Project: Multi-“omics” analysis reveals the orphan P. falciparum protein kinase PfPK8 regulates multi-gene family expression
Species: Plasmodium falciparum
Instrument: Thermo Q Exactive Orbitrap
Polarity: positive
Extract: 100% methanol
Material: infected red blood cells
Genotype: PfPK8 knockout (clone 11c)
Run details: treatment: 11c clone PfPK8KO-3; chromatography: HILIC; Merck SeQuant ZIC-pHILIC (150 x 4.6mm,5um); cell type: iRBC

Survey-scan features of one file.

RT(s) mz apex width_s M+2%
483 764.606 1.9e5 27 -
483 279.134 1.9e5 30 -
483 115.075 1.9e5 12 -
483 318.191 1.9e5 49 -
483 313.249 1.8e5 50 -
483 844.735 1.7e5 17 -
483 808.584 1.7e5 36 -
483 263.096 1.7e5 15 -
483 157.086 1.6e5 13 -
483 429.217 1.5e5 14 -
483 111.080 1.5e5 6 -
483 90.633 1.5e5 4 -
483 721.554 1.5e5 6 -
483 362.217 1.5e5 14 -
483 783.571 1.4e5 12 -
483 206.139 1.4e5 5 -
483 278.160 1.4e5 11 -
483 274.164 1.4e5 17 -
483 87.624 1.4e5 10 -
483 181.122 1.2e5 6 -
483 276.145 1.2e5 32 -
484 310.140 8.1e5 32 -
484 901.802 2.0e5 41 -
484 873.773 1.9e5 32 -
484 791.560 1.5e5 40 -
484 924.798 1.4e5 48 -
484 740.520 1.4e5 37 -
485 692.522 1.9e5 45 -
485 614.570 1.6e5 6 -
486 220.137 1.5e5 30 -
486 766.538 1.1e5 9 -
487 262.118 1.6e5 27 -
487 605.550 1.3e5 17 -
489 348.775 1.6e5 7 -
489 897.772 1.3e5 24 -
491 134.027 5.3e5 31 -
491 790.557 3.7e5 56 -
491 300.277 2.0e5 33 -
492 284.222 2.1e5 52 -
492 332.121 2.1e5 21 -
492 260.161 1.4e5 28 -
492 277.731 1.3e5 18 -
493 122.081 1.1e5 18 -
494 336.201 1.5e5 17 -
494 97.065 1.5e5 17 -
494 812.541 1.1e5 38 -
495 531.255 4.1e5 25 -
495 378.212 2.0e5 64 -
495 152.070 1.8e5 10 -
495 250.051 1.4e5 5 -
495 849.771 1.4e5 12 -
495 195.065 1.3e5 7 -
495 87.624 1.1e5 8 -
495 610.540 1.0e5 9 -
496 403.197 6.5e5 29 -
496 877.804 2.8e5 47 -
496 340.225 2.7e5 8 -
496 192.138 2.5e5 77 -
496 875.789 2.1e5 34 -
496 238.115 1.9e5 31 -
496 339.753 1.3e5 5 -
496 246.133 1.3e5 58 -
496 837.680 1.1e5 22 -
496 211.133 1.1e5 8 -
496 221.175 1.1e5 6 -
497 171.113 7.4e5 115 -
497 158.154 1.9e5 34 -
497 439.180 1.8e5 41 -
497 290.160 1.6e5 12 -
497 904.829 1.4e5 21 -
497 227.128 1.4e5 7 -
497 216.179 1.3e5 32 -
497 163.075 1.3e5 11 -
497 155.107 1.2e5 19 -
497 315.284 1.2e5 29 -
497 187.144 1.2e5 35 -
498 262.165 1.5e5 21 -
498 148.043 1.3e5 32 -
498 251.164 2.5e5 22 -
498 667.341 1.7e5 22 -
498 307.213 1.4e5 12 -
498 340.192 1.1e5 30 -
498 187.097 1.0e5 10 -
499 130.966 2.7e5 8 -
499 251.069 2.5e5 35 -
499 132.965 1.6e5 15 -
499 196.133 1.1e5 19 -
500 149.023 8.9e5 153 -
500 146.081 6.1e5 70 -
500 172.169 2.4e5 66 -
500 113.060 1.7e5 7 -
500 186.136 1.6e5 12 -
500 100.112 1.4e5 5 -
500 302.565 1.3e5 12 -
500 141.091 1.3e5 13 -
500 183.102 1.3e5 19 -
500 161.081 1.2e5 17 -
500 103.955 1.1e5 28 -
501 340.215 4.6e5 5 -
501 453.276 2.2e5 17 -
501 276.196 1.7e5 64 -
501 349.265 1.4e5 8 -
502 177.091 1.7e5 37 -
503 599.400 3.9e5 62 -
503 768.552 2.0e5 48 -
504 223.097 3.7e5 82 -
504 114.091 1.5e5 29 -
504 227.199 1.2e5 11 -
504 922.784 1.2e5 31 -
505 161.096 3.2e5 78 -
505 261.144 1.9e5 45 -
505 100.112 1.8e5 11 -
505 153.091 1.6e5 52 -
505 300.706 1.4e5 15 -
506 133.086 1.7e5 40 -
509 234.077 2.1e5 44 -
511 384.187 6.4e5 87 -
511 220.118 3.3e5 35 -
511 171.102 3.0e5 78 -
511 111.044 2.9e5 65 -
511 200.201 2.7e5 50 -
511 235.173 2.4e5 4 -
511 340.204 2.3e5 8 -
511 133.072 1.7e5 27 -
511 246.145 1.7e5 54 -
511 196.105 1.2e5 25 -
511 119.089 1.1e5 11 -
514 347.249 1.2e5 13 -
515 418.201 6.2e5 75 -
515 457.233 1.3e5 29 -
516 340.716 1.8e5 7 -
516 200.098 1.4e5 14 -
517 212.112 2.1e5 22 -
521 377.145 3.1e5 12 -
521 194.084 1.5e5 8 -
523 349.265 1.4e5 19 -
525 100.076 7.6e5 21 -
525 387.188 3.0e5 21 -
525 283.070 2.3e5 27 -
525 239.066 1.6e5 11 -
525 299.044 1.4e5 19 -
525 90.055 1.2e5 8 -
525 150.112 1.1e5 21 -
526 104.071 4.9e5 80 -
526 132.065 4.8e5 47 -
526 300.203 3.9e5 9 -
526 248.149 3.7e5 21 -
526 130.966 3.2e5 4 -
526 114.055 2.7e5 18 -
526 132.965 2.1e5 5 -
526 123.080 2.0e5 53 -
526 216.142 1.9e5 39 -
526 113.060 1.8e5 4 -
526 348.756 1.6e5 6 -
526 162.076 1.5e5 8 -
526 133.072 1.4e5 12 -
526 187.126 1.4e5 6 -
526 186.136 1.3e5 3 -
526 127.075 1.2e5 5 -
526 129.074 1.2e5 7 -
527 285.334 2.0e5 50 -
527 100.112 1.8e5 6 -
527 598.418 1.5e5 9 -
527 272.161 1.1e5 16 -
528 320.206 1.1e5 12 -
528 440.250 3.6e5 82 -
528 224.128 2.3e5 15 -
528 453.411 1.9e5 25 -
528 202.144 1.8e5 12 -
528 112.039 1.3e5 6 -
528 347.249 1.3e5 5 -
529 298.347 2.4e5 33 -
529 278.065 2.2e5 20 -
529 195.122 1.7e5 18 -
529 161.081 1.2e5 13 -
530 284.331 8.8e5 62 -
530 279.059 2.3e5 25 -
530 304.175 1.9e5 61 -
530 225.160 1.2e5 13 -
530 414.292 1.2e5 13 -
530 239.197 1.1e5 9 -
531 318.166 1.7e5 8 -
531 302.565 1.4e5 10 -
531 521.168 1.3e5 15 -
532 370.200 2.2e5 5 -
532 334.259 1.6e5 9 -
532 213.112 1.1e5 14 -
532 195.065 1.1e5 13 -
533 244.263 2.2e5 20 -
533 984.666 1.3e5 13 -
533 272.196 1.2e5 7 -
533 470.339 1.1e5 13 -
534 343.160 8.7e5 26 -
534 340.717 1.9e5 27 -
534 600.404 1.6e5 13 -
534 212.112 1.5e5 10 -
534 385.190 1.3e5 6 -
534 213.178 1.3e5 7 -
535 340.225 3.8e5 18 -
535 277.731 1.4e5 15 -
